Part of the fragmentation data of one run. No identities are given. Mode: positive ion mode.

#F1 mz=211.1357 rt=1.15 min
mz,intensity
93.0680,567
124.9923,608
132.9752,553
133.0785,567
136.0491,702
136.0723,526
136.9394,526
138.1225,594
138.9328,608
139.0477,877
145.0592,675
149.0938,526
155.0809,675
164.0149,581
166.1137,526
167.0610,594
167.9652,634
170.9621,715
172.8431,608
172.9556,621
183.1512,999
184.1207,553
186.0019,634
190.9791,553
195.9162,621
195.9552,553
198.1506,526
209.1527,608

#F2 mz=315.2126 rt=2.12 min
mz,intensity
113.1054,198
120.0787,269
123.1242,291
130.0682,280
145.0857,285
149.0575,236
179.0454,324
185.1104,242
186.9178,225
205.0952,209
210.0546,242
219.0807,203
222.9796,280
230.7807,214
231.9096,264
232.0733,269
233.1172,280
248.9061,340
254.9476,236
259.2035,236
266.9033,258
279.2194,203
291.9526,198
297.8090,285
301.2630,203
313.0458,192
313.2091,999

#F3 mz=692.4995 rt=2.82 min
mz,intensity
95.0881,111
97.0991,94
129.1025,98
139.0822,104
151.1432,94
155.0800,94
159.0876,100
160.1409,96
171.1095,94
215.0952,98
228.1349,96
239.2407,111
257.2035,113
269.1107,100
282.2792,170
285.1197,94
307.0631,118
369.1706,94
388.7045,98
440.1654,98
546.1530,94
549.4685,117
551.4999,999
552.5058,376
553.5103,130
586.2490,104
607.3492,118
633.5815,96

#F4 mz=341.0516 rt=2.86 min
mz,intensity
89.0670,267
128.0543,459
134.0621,323
146.0264,504
146.0556,303
147.1027,298
152.9957,262
171.0264,267
172.0417,721
178.9778,252
181.8294,272
196.0431,429
206.0288,999
208.0311,282
222.0049,298
236.0581,272
247.2438,247
250.1243,272
251.0755,237
251.1386,288
283.0847,257
287.0623,262
288.9330,252
308.1069,267
322.1071,257
324.2533,298
325.2035,237
339.2367,262

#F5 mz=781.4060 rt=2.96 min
mz,intensity
173.1332,544
281.2470,582
306.2036,531
325.1361,607
387.3043,594
403.1700,531
464.2749,569
520.7201,797
523.3114,645
525.2659,544
612.3124,531
627.6577,569
643.3575,632
647.2546,632
662.8683,620
676.8499,557
678.7252,759
678.7925,557
722.4032,999
731.6229,683
755.9220,544
759.4204,569
760.9140,582
768.4300,670
772.8932,632
773.4297,569
775.3734,544
777.5634,544

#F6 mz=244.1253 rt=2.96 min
mz,intensity
111.0785,385
112.0263,360
137.0928,328
142.0337,467
144.0446,401
156.9845,352
159.0639,664
163.0070,377
171.1101,442
173.1385,459
174.0560,377
176.0647,377
178.0292,360
180.1782,369
181.1589,442
184.0780,762
185.0793,442
189.1354,418
198.0904,639
198.1922,369
199.0924,442
212.1297,418
221.0814,336
221.9669,500
226.1066,442
226.1780,999
227.1713,336
229.1868,336

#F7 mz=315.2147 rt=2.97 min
mz,intensity
107.0804,522
113.0353,443
145.1021,568
145.9085,488
156.0847,432
176.9133,443
190.9678,636
192.0278,420
196.2474,397
213.8779,420
219.9999,522
224.9174,454
247.0755,420
250.2161,545
256.0823,454
260.0170,579
260.0940,590
268.3217,579
272.9239,443
277.9300,534
281.2671,488
295.2281,409
299.1419,466
300.1545,488
305.0661,477
313.1153,534
313.1570,432
313.2089,999

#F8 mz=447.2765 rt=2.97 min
mz,intensity
117.0990,903
139.0779,790
151.0533,661
182.8751,742
183.0716,677
186.8900,645
199.0952,773
214.0030,709
237.8891,790
238.9921,806
243.1038,757
263.1160,645
270.9060,919
288.0111,935
297.0703,709
312.0493,757
321.1159,677
327.0945,757
359.1479,645
375.1909,999
378.1335,806
379.2603,661
396.1057,773
414.7018,645
442.2400,661
443.9866,725
445.1907,645
445.2919,838

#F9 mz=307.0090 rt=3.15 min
mz,intensity
70.0343,201
98.0037,209
100.9527,192
102.9477,192
120.0416,183
121.0290,188
136.0620,415
141.9773,629
142.9985,223
144.0473,231
172.0932,179
177.0275,192
192.9836,236
203.0273,999
204.0342,545
219.9877,960
220.9931,192
229.0449,227
261.0156,423
262.0187,257
275.2041,188
277.6952,196
287.9308,249
291.1914,201
293.2152,223
298.0867,188
305.1504,432
305.2163,201

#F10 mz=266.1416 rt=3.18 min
mz,intensity
114.0002,534
133.9684,441
148.9871,500
152.0556,488
159.0640,999
172.0803,604
183.0641,465
184.0759,477
195.1207,488
198.0920,488
199.0930,604
206.1196,418
210.0893,453
213.8960,523
226.0355,430
226.8949,488
241.9797,651
243.0270,534
262.8909,465
264.1312,418
264.1992,407

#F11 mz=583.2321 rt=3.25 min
mz,intensity
202.0010,385
232.1370,441
237.0987,385
246.1139,527
251.1132,739
260.1625,865
267.1895,401
279.1330,393
280.1465,590
301.1163,433
304.1190,504
305.1220,661
306.1663,409
307.1594,661
319.1248,669
327.1783,393
329.1500,496
343.1287,488
343.1571,496
402.1798,912
403.1941,527
494.3747,409
495.2024,519
509.2101,456
516.0195,409
568.2299,999
570.2151,449
581.3636,441

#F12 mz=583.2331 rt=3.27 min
mz,intensity
210.0924,400
246.1235,335
251.1249,485
260.1689,457
276.1187,350
280.1428,999
304.1194,657
320.1428,421
335.2101,357
343.1250,600
343.1769,343
365.1207,400
366.1594,350
384.1657,364
388.1600,393
393.2020,378
401.9461,364
402.1834,650
436.2010,371
436.2493,371
476.3721,343
493.2241,350
495.2293,350
510.2281,393
521.2504,521
536.0256,343
537.2148,464
568.2377,478

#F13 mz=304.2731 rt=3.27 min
mz,intensity
141.9608,177
158.0600,247
159.0675,411
171.0275,171
186.0566,285
186.1326,160
189.0705,160
199.1803,181
200.0827,153
202.1059,177
214.0854,250
219.0885,177
229.8841,198
237.0989,157
245.0321,191
247.1265,153
247.1703,167
251.1970,188
260.1195,171
261.0349,181
261.1873,153
262.1673,181
264.9730,174
268.2968,167
269.1154,167
275.1418,171
289.0668,153
302.1740,999

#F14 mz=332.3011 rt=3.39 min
mz,intensity
122.0584,217
145.0265,193
146.0539,208
146.1188,212
168.0797,188
186.0139,174
189.0931,208
191.1067,217
194.9326,256
214.9196,169
225.0594,236
225.0922,183
226.2430,188
227.2618,217
242.2564,294
244.2625,227
258.0559,246
258.1838,198
263.1567,261
270.2372,208
270.2799,999
297.1823,275
314.1987,169
314.3078,357
330.2028,227

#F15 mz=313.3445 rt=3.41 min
mz,intensity
69.9248,48
107.0544,44
114.0453,62
133.9345,54
141.9210,62
143.1515,47
147.0607,47
157.9144,44
160.0746,47
165.0546,55
169.9240,39
172.0745,72
180.9924,54
188.9672,63
198.0887,44
198.9648,52
226.0784,54
242.2871,47
247.2806,44
265.2427,49
269.9853,56
294.3124,73
295.3192,48
296.3297,999
297.2032,44
297.3323,222
311.2695,63
311.3408,128

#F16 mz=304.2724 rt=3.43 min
mz,intensity
46.9601,70
104.0696,54
107.1449,51
122.0809,124
163.0461,54
189.0846,69
190.2163,65
206.2516,58
213.2192,64
223.1171,54
226.2786,57
240.1886,62
245.0808,99
247.0583,53
254.2944,53
255.0978,61
256.1954,64
256.2632,999
257.2680,108
268.2582,56
271.8813,53
272.0093,57
273.8896,70
275.0962,54
286.2731,83
287.2076,56
302.1799,89
302.2076,61

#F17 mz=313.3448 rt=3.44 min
mz,intensity
66.8853,36
100.9271,44
122.9745,37
123.8321,41
150.9442,40
161.1259,45
179.9257,38
183.0700,41
186.0815,48
192.9926,36
193.9142,41
228.9775,69
242.1105,69
244.1396,38
257.1808,42
265.8910,37
272.0880,41
275.2315,46
284.1930,45
294.3125,69
296.3302,999
297.3354,130
298.3334,76
299.1541,36
311.1381,37
311.1875,42
311.3008,58
311.3450,36

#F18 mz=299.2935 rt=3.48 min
mz,intensity
146.0173,112
157.1797,85
164.7986,103
169.0169,72
172.0779,81
172.7860,85
185.9292,72
188.7944,95
195.2489,78
199.1692,89
206.9405,83
228.2310,80
239.0885,78
239.1778,114
257.2466,93
258.2544,85
263.2431,78
276.0833,81
277.2218,114
281.6990,83
282.2786,999
282.3205,91
283.0866,78
283.1536,111
283.2887,235
284.3099,99
286.0303,85
297.3301,165

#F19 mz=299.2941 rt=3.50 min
mz,intensity
76.0549,51
105.9063,53
109.1001,52
110.0517,42
133.0837,48
136.0633,42
137.1331,42
138.0363,50
147.1955,51
165.9321,46
176.9352,44
191.9598,42
195.9919,45
214.2428,53
217.0390,42
220.0127,59
221.7486,52
228.2334,86
230.9776,48
236.0126,48
248.9253,46
254.2527,43
257.2466,162
277.0098,44
282.2787,999
283.2805,227
296.3279,51
297.3371,116

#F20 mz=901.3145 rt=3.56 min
mz,intensity
349.0892,106
404.2518,90
412.9555,104
505.7129,95
538.5585,120
557.1622,55
558.6208,95
560.8334,118
571.4954,88
586.6158,125
595.9149,97
614.1790,157
615.1844,69
616.1755,999
616.2422,111
616.5297,95
617.1763,570
618.1711,143
635.1409,90
640.7949,97
742.5175,90
788.8497,85
801.0065,85
805.5858,88

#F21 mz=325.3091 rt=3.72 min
mz,intensity
79.8706,81
92.1070,80
95.0849,81
99.0466,81
146.0303,87
146.9082,90
200.1502,85
215.9000,74
220.9166,81
238.2153,76
255.8891,85
262.9491,94
268.2738,80
269.2687,80
277.1015,83
281.0612,78
286.2778,156
289.2155,85
303.3122,88
308.2951,999
309.2995,327
310.3481,76
315.9006,81
323.1539,97
323.1884,99
323.2247,76
323.3040,81
323.3602,83

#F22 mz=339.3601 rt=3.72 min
mz,intensity
120.1246,97
131.8946,90
139.8609,82
145.0475,61
149.0212,70
186.0891,70
202.9042,59
204.8931,65
219.8768,59
225.9160,91
231.9158,94
251.0203,73
268.3036,75
271.0315,61
271.9298,67
291.1238,70
295.0548,76
298.9537,84
300.3177,67
314.1700,62
315.2537,87
322.3465,855
323.3539,359
332.2329,70
334.9367,73
337.1243,96
337.2336,999
337.2974,59

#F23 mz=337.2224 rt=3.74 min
mz,intensity
89.0337,71
90.0486,81
96.9743,74
127.0366,81
160.8503,71
166.0908,71
176.8953,84
180.9648,78
186.1542,71
199.1857,99
204.8873,76
259.1459,73
264.0989,78
266.7474,74
271.0412,73
271.1493,76
282.0427,74
283.0428,84
295.1949,74
315.7590,103
319.1553,81
322.3456,999
323.3549,124
326.8940,103
330.7439,83
334.0487,76
335.2188,116
335.3883,78

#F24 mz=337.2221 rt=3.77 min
mz,intensity
106.0638,152
115.9544,148
127.0405,212
142.9817,207
174.9500,174
191.1909,207
194.1184,165
197.0961,250
202.0997,199
227.0745,275
234.0383,288
235.0928,157
257.0103,191
264.2279,220
266.9875,220
267.1241,157
287.0636,199
293.2354,178
294.1800,504
294.2346,191
295.1056,174
295.1718,102
297.9598,174
312.1976,169
322.3461,999
323.3493,322
332.1490,229

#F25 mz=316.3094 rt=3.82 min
mz,intensity
66.9680,480
94.0882,510
106.0866,901
107.9575,441
118.9106,353
129.0535,451
146.0747,402
188.0728,392
194.0408,421
198.7954,510
209.8008,392
220.0122,637
223.0092,382
223.0954,363
227.0806,529
227.9720,549
242.1219,431
257.1763,558
272.2934,470
286.1811,372
286.3528,490
296.3323,402
296.7453,480
297.3397,833
298.3344,411
313.1723,441
314.2155,402
314.3605,999

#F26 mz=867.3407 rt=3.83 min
mz,intensity
132.9867,59
228.1192,56
236.9606,64
261.0325,80
265.1442,63
288.1996,160
289.1960,112
293.2014,58
351.0760,61
379.3541,101
408.8763,66
437.1918,71
453.1667,999
454.1689,244
455.1778,117
456.1644,40
550.9656,63
585.1545,82
589.8665,88
593.3995,79
625.1342,72
674.2759,56
678.1929,56
733.9676,66
738.3243,72
865.0540,61

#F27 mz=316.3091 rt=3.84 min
mz,intensity
106.0882,456
144.0403,275
150.1722,378
188.0648,338
202.0859,283
206.8716,385
213.9426,330
225.1301,417
227.8881,323
236.8965,354
241.8838,315
257.1893,449
259.9473,378
272.1266,425
273.2090,425
276.8903,464
279.9181,370
285.1557,401
296.3288,944
297.3323,590
313.3644,220
314.2087,260
314.3181,330
314.3587,999
314.7098,409

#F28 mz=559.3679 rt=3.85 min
mz,intensity
55.9015,70
133.1085,117
230.1163,93
243.7410,127
270.1606,70
270.1812,89
271.0707,107
271.1855,87
272.2017,776
272.2940,72
273.1024,75
273.2057,215
275.0756,79
288.1971,999
289.1966,350
289.9265,77
293.2052,133
298.9330,105
302.9785,85
389.4505,70
438.1961,89
441.8232,91
446.2214,75
454.1625,72
456.8294,99
458.9839,81
468.8968,89
519.5103,81

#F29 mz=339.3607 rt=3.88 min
mz,intensity
135.0044,68
149.1352,80
216.8744,80
228.0982,77
236.1130,73
237.9878,68
242.9183,64
249.9713,77
257.2433,75
266.1365,107
278.9101,80
282.2731,70
284.9908,77
285.1285,71
296.1560,77
298.8846,66
300.6898,62
311.2106,107
322.3475,690
323.3462,350
324.3560,100
337.1001,71
337.2355,999
337.3513,95

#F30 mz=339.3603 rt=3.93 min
mz,intensity
143.0175,101
148.9457,140
158.9656,143
159.0659,98
160.0789,154
198.0835,146
199.0930,115
224.1041,104
234.0568,104
236.8872,101
248.1187,98
257.1476,132
259.1073,124
268.3077,95
284.1953,124
288.9954,112
305.1469,124
322.3451,999
323.3479,340
324.2335,98
337.1039,154
337.2353,831
337.8596,101

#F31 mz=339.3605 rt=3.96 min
mz,intensity
110.0348,165
142.8629,165
147.0335,133
160.2048,129
163.0608,223
167.0717,144
181.1602,158
182.0075,126
184.1127,162
206.0252,126
206.2509,126
218.8746,173
238.2612,147
243.1138,154
259.0881,126
273.0167,129
277.1186,173
279.9978,162
298.0562,154
299.1530,158
305.3068,147
322.2123,205
322.3470,999
323.3466,252
332.6571,144
337.1241,154
337.1797,165
337.2313,952

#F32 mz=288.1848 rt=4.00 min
mz,intensity
140.1067,439
142.9628,262
144.0400,272
147.0673,222
147.1300,217
159.0674,999
160.1318,222
162.0591,293
168.0866,227
174.0565,394
175.0642,267
185.0860,247
186.0484,237
187.0946,252
188.0734,227
201.0801,257
202.0943,247
212.0984,257
220.9371,293
225.1628,232
230.1477,288
239.9843,267
250.0627,227
252.1152,368
273.2154,449
285.0346,232
285.2698,358
286.1783,939

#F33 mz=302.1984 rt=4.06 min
mz,intensity
68.9297,31
84.8888,47
143.8206,31
144.0458,42
154.0643,47
158.0625,37
159.0683,52
162.0552,40
167.0718,79
170.9649,36
172.0745,205
175.0627,37
183.0721,37
184.0747,98
196.0752,40
198.0908,90
199.0869,34
199.1052,39
202.0915,40
203.0515,33
212.1094,102
225.1121,40
228.9616,31
241.0057,31
259.1234,32
282.1873,31
282.8887,34
300.1952,999

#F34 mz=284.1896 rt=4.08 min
mz,intensity
52.9757,146
63.9895,160
97.9012,160
104.9906,185
138.8647,178
142.0672,203
146.0607,196
157.9910,164
158.0613,164
159.0684,505
162.0687,199
168.0761,256
169.0190,149
170.0605,167
172.0780,316
175.0592,164
184.0759,999
185.0819,853
186.0542,381
188.0633,153
189.0919,192
200.0705,164
204.8984,156
205.9679,217
243.8494,192
268.2961,210
269.8399,160
282.1927,160

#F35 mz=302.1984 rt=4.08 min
mz,intensity
146.0611,71
154.1407,81
156.0811,83
159.0692,123
162.0661,71
172.0830,75
174.0931,81
176.0677,75
182.9185,75
183.0692,80
184.0741,169
187.0617,83
196.0777,63
198.0920,231
200.0654,60
201.0770,70
208.9715,78
210.0976,78
227.1315,93
240.2337,63
242.1558,97
242.8685,60
263.9045,60
270.1832,81
282.1826,63
284.1816,81
299.3386,86
300.1962,999

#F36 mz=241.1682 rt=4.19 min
mz,intensity
74.9242,775
96.8725,638
103.9476,844
131.0004,879
133.1499,810
141.1298,603
146.9348,741
168.0094,844
171.1290,706
175.0320,654
182.0778,672
184.0751,999
196.1199,999
197.9186,638
200.9787,706
201.0972,620
204.2130,741
220.9344,654
223.0571,896
223.2265,620
224.2444,810
226.1823,620
227.2309,706
236.1530,723
239.1745,896

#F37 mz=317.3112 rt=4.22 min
mz,intensity
93.8569,94
140.1083,116
150.0578,106
200.9140,92
211.1465,119
220.9700,126
230.9474,99
241.0586,94
247.2674,94
251.1845,89
254.2800,111
270.2788,87
271.2807,114
272.2924,82
288.9891,92
294.9765,119
298.3133,84
314.3602,208
315.1046,213
315.1727,119
315.2247,999
315.3130,87

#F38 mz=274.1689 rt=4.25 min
mz,intensity
106.0394,117
113.1119,124
116.9101,129
124.0046,144
130.9868,132
139.9622,132
146.0581,184
148.0730,104
159.0737,102
171.7986,127
172.0724,216
173.9859,112
174.0882,119
175.0618,730
176.0654,462
177.0701,137
188.0710,199
198.9360,134
200.1052,129
230.1225,134
231.9038,129
243.0924,132
253.1528,104
256.1120,109
257.1065,124
258.1700,104
272.1999,999
272.2920,462

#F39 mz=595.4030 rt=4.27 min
mz,intensity
134.9977,47
159.0628,67
160.0716,58
244.9107,54
296.1965,219
296.3278,57
297.2053,90
298.1700,53
298.2152,999
298.8954,90
299.2197,376
320.2051,77
335.2684,52
336.1725,56
511.9689,49
520.8903,76
595.3975,53

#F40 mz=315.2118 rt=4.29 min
mz,intensity
74.0262,129
159.0651,197
160.0779,318
169.9832,116
171.0615,114
171.0979,126
174.9084,119
179.1788,121
187.0950,308
192.0701,111
196.1145,139
199.0934,111
210.0896,144
221.0145,114
254.9354,129
262.1176,144
263.1172,116
278.0275,134
278.2167,116
296.3317,416
297.3340,285
298.3105,114
298.3420,134
299.3085,134
312.1872,136
312.2301,114
313.2038,416
313.3590,999

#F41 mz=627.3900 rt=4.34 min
mz,intensity
146.0702,63
159.0662,79
170.9677,61
184.1265,63
185.0862,64
235.1726,60
255.8828,57
288.2014,66
296.1940,63
297.1984,55
312.7716,66
313.3599,97
314.1056,42
314.2117,999
314.3571,70
315.2150,420
315.2663,60
316.2155,63
329.2477,84
414.9101,79
433.8546,76
563.8665,52
570.1301,60
587.8926,72
625.2951,61

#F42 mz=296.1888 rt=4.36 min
mz,intensity
121.9285,155
123.9449,153
141.0591,150
154.0646,142
156.0865,150
159.0692,999
160.0708,155
160.1349,147
161.1292,366
162.1098,175
170.0559,150
172.0741,819
183.0682,239
184.0735,294
185.0826,164
196.0751,230
197.0816,350
210.0896,219
211.0972,350
212.1049,197
224.1065,225
237.9056,172
237.9608,147
257.2475,178
257.9594,169
271.9728,155
280.2383,142
294.2441,558

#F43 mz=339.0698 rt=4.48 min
mz,intensity
80.0344,165
116.0663,130
132.0504,302
139.0717,178
158.0632,233
160.0413,999
161.0400,130
163.9492,175
180.0453,299
186.0559,820
187.0617,264
190.0322,817
191.0364,175
192.0310,264
206.9036,185
206.9551,134
220.0691,261
222.0423,148
239.2365,151
258.0107,175
276.8744,158
277.1460,189
279.6925,161
294.2801,144
294.9939,161
295.1885,203
319.8354,141
321.9634,137

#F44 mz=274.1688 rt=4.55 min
mz,intensity
97.1137,143
130.0005,156
147.0689,163
151.0175,169
158.1268,156
159.0665,242
160.0747,163
160.1298,133
170.9784,173
171.9738,149
175.0629,588
188.0694,156
189.0654,133
206.1173,133
210.0956,153
214.9164,146
217.0686,146
230.1290,156
231.1110,163
232.9326,143
234.1002,143
234.9534,176
235.1883,173
240.2008,146
267.8932,146
268.1669,146
272.1601,687
272.2012,999

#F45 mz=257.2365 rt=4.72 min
mz,intensity
56.0295,133
67.0023,123
132.8906,169
133.0545,133
133.0833,143
147.0620,140
147.0891,165
162.9060,143
166.9562,126
167.1465,130
168.9236,172
175.0320,140
175.0623,999
175.9097,178
180.9515,185
183.0642,136
187.0517,146
188.0679,224
189.0759,159
196.9784,136
199.1241,172
200.1052,162
214.1203,133
214.9946,126
229.0582,133
229.8931,136
237.0957,136
237.9329,130

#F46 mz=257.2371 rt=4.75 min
mz,intensity
79.1131,256
105.0296,223
133.0880,251
137.0049,209
139.1137,274
142.9868,172
146.0589,237
147.0699,190
151.9724,209
174.0043,246
174.0594,270
175.0621,999
176.0760,381
186.0523,335
188.0674,372
189.0732,200
198.0138,214
199.0567,223
221.0764,228
234.0723,172
242.1100,200
255.1648,205
257.2405,214

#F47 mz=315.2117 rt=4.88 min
mz,intensity
92.9685,236
133.8444,185
144.9974,180
146.0680,203
149.0554,254
154.8932,268
159.0664,180
160.0844,190
162.0527,185
184.0754,199
188.0734,421
198.0908,416
198.9054,296
199.1017,231
202.0912,250
207.8519,324
233.0479,254
235.2095,185
252.8177,208
255.8736,203
258.8582,208
296.2048,194
296.3312,439
297.3446,250
313.2032,180
313.2368,264
313.3535,999

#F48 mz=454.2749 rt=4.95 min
mz,intensity
113.1326,29
117.1362,23
142.0200,27
188.9531,25
198.0476,25
199.2002,27
205.0828,39
216.0626,107
217.0638,24
217.1623,28
238.9165,26
282.2802,127
282.3269,25
283.2848,32
284.7968,28
301.6932,27
313.2730,999
314.2756,202
315.2824,42
354.2008,25
392.9579,29
393.2374,59
394.2396,83
411.2500,24
436.2815,298
437.2844,63
452.2150,24
452.2446,26

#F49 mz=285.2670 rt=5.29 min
mz,intensity
55.0285,143
59.0493,146
130.0634,156
146.0606,522
147.0655,237
162.0167,165
164.0707,152
171.9911,159
174.0557,389
175.0615,999
176.0668,227
186.0546,775
187.0599,182
188.0703,350
199.0982,165
200.0693,279
202.0885,221
202.1900,152
206.0362,143
222.0685,143
242.0999,172
251.1677,165
252.8988,185
253.9536,175
266.2582,234
268.0286,146
270.1862,152
283.1532,152

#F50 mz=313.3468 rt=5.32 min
mz,intensity
70.9714,218
87.0823,167
116.0464,190
135.1175,167
144.0486,354
146.0601,218
147.0723,222
147.9708,218
158.0609,389
159.0678,999
162.0529,385
174.0588,222
174.8944,171
184.1285,187
185.9257,198
186.0893,657
208.8821,183
225.7897,210
256.1704,194
257.1928,210
268.1589,183
269.0296,190
284.1947,214
294.3059,198
296.3275,350
298.9907,233
311.0626,187
311.1644,241

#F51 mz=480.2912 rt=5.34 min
mz,intensity
135.1175,97
155.0110,75
168.1894,56
209.8580,66
211.9183,59
218.8682,67
259.1612,64
265.2518,92
277.3433,57
308.2958,129
309.2884,76
324.0179,64
324.8745,68
339.2876,999
340.2911,339
341.2960,58
367.7780,56
406.9145,63
419.2537,140
420.2488,75
427.0703,63
440.4470,59
453.1992,61
461.1934,63
462.2975,245
462.3521,54
463.2992,109
464.1808,64

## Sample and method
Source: Pseudomonas
Mass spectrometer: maXis
Preparation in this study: Bacterial cultures extracted with ethyl acetate or methanol; LC-MS on a maXis qTOF.
Sample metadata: extract: methanol
Data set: Pseudomonas Isolates HumanLung CF
